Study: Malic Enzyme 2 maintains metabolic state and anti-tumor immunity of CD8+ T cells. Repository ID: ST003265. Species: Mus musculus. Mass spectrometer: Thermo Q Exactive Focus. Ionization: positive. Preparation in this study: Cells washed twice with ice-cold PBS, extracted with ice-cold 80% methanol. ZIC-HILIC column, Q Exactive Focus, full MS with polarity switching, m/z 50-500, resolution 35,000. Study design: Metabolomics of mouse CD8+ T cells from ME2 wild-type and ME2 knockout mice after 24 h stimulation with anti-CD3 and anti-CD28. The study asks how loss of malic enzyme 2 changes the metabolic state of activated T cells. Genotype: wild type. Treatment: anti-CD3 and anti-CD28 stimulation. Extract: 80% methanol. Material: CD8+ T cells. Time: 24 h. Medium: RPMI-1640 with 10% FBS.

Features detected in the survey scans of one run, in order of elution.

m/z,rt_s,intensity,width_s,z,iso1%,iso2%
342.782,862,1.1e5,7,-,-,-
258.935,862,1.1e5,5,-,-,-
298.813,863,1.3e6,19,-,-,-
78.956,863,1.2e6,27,-,-,-
740.028,863,9.8e5,4,1,27,15
84.911,863,7.0e5,12,-,-,-
354.780,863,5.2e5,19,-,-,-
204.870,863,4.5e5,12,-,-,-
332.789,863,3.4e5,19,-,-,-
154.942,863,3.3e5,30,-,-,-
436.725,863,3.1e5,18,-,-,-
580.024,863,2.9e5,5,-,-,-
86.909,863,2.6e5,13,-,-,-
414.734,863,2.0e5,9,-,-,-
492.692,863,2.0e5,7,-,-,-
398.769,863,2.0e5,15,-,-,-
112.931,863,1.8e5,9,-,-,-
112.978,863,1.8e5,9,-,-,-
334.922,863,1.8e5,9,-,-,-
260.857,863,1.7e5,8,-,-,-
144.032,863,1.4e5,11,-,-,-
133.133,863,1.4e5,12,-,-,-
166.914,863,1.4e5,8,-,-,-
538.162,863,1.2e5,9,-,-,-
194.877,865,4.7e5,22,-,-,-
686.098,865,4.6e5,8,1,27,-
73.791,865,4.0e5,5,-,-,-
724.054,865,2.7e5,7,-,-,-
542.068,865,2.7e5,5,-,-,-
356.778,865,1.9e5,20,-,-,-
360.813,865,1.4e5,16,-,-,-
276.880,865,1.4e5,5,-,-,-
220.913,865,1.4e5,7,-,-,-
460.770,865,1.4e5,18,-,-,-
101.071,865,1.3e5,8,-,-,-
428.036,865,1.3e5,5,-,-,-
622.726,865,1.2e5,12,-,-,-
277.104,865,1.1e5,7,-,-,-
378.036,866,2.3e6,5,-,-,-
415.992,866,7.5e5,7,-,-,-
